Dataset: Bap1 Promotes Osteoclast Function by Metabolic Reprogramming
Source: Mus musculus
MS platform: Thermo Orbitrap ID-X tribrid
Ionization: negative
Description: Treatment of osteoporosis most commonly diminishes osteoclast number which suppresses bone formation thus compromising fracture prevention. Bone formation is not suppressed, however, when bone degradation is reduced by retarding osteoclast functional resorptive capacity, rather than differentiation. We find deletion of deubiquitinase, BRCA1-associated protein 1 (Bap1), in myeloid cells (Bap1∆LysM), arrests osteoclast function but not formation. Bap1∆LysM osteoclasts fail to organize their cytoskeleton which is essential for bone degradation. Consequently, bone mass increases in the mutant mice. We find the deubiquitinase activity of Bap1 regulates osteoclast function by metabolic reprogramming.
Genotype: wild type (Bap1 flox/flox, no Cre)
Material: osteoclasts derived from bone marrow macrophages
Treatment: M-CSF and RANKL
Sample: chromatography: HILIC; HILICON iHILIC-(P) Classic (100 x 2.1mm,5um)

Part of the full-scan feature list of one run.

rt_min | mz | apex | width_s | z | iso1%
2.27 | 132.057 | 2.5e3 | 44 | - | -
2.27 | 161.082 | 2.0e3 | 26 | - | -
2.27 | 287.136 | 1.9e3 | 16 | - | -
2.30 | 255.230 | 6.5e3 | 23 | - | -
2.30 | 128.039 | 6.1e3 | 18 | - | -
2.30 | 227.961 | 3.8e3 | 26 | - | -
2.30 | 258.921 | 3.1e3 | 14 | - | -
2.30 | 272.125 | 2.9e3 | 21 | - | -
2.30 | 154.051 | 2.9e3 | 25 | - | -
2.30 | 327.997 | 2.7e3 | 12 | - | -
2.30 | 257.078 | 2.1e3 | 11 | - | -
2.30 | 123.020 | 1.9e3 | 11 | - | -
2.30 | 94.005 | 1.5e3 | 21 | - | -
2.33 | 194.906 | 9.3e3 | 16 | - | -
2.33 | 128.032 | 6.8e3 | 16 | - | -
2.33 | 391.163 | 4.4e3 | 14 | - | -
2.33 | 343.163 | 3.7e3 | 12 | - | -
2.33 | 235.051 | 2.9e3 | 12 | - | -
2.33 | 249.063 | 2.8e3 | 9 | - | -
2.33 | 276.931 | 2.7e3 | 16 | - | -
2.33 | 328.045 | 2.5e3 | 14 | - | -
2.33 | 238.092 | 2.5e3 | 16 | - | -
2.33 | 124.052 | 2.0e3 | 21 | - | -
2.33 | 177.077 | 1.9e3 | 12 | - | -
2.33 | 201.077 | 1.9e3 | 14 | - | -
2.33 | 152.072 | 1.8e3 | 14 | - | -
2.36 | 106.981 | 3.0e4 | 9 | - | -
2.36 | 96.977 | 1.8e4 | 15 | - | -
2.36 | 102.020 | 1.7e4 | 16 | - | -
2.36 | 175.018 | 1.7e4 | 19 | - | -
2.36 | 283.062 | 1.2e4 | 21 | - | -
2.36 | 256.130 | 1.2e4 | 42 | - | -
2.36 | 331.163 | 7.3e3 | 26 | - | -
2.36 | 189.040 | 6.6e3 | 19 | - | -
2.36 | 353.182 | 4.3e3 | 35 | - | -
2.36 | 176.002 | 4.2e3 | 26 | - | -
2.36 | 454.233 | 2.9e3 | 7 | - | -
2.36 | 131.046 | 2.8e3 | 9 | - | -
2.36 | 248.974 | 2.6e3 | 23 | - | -
2.36 | 253.050 | 2.6e3 | 12 | - | -
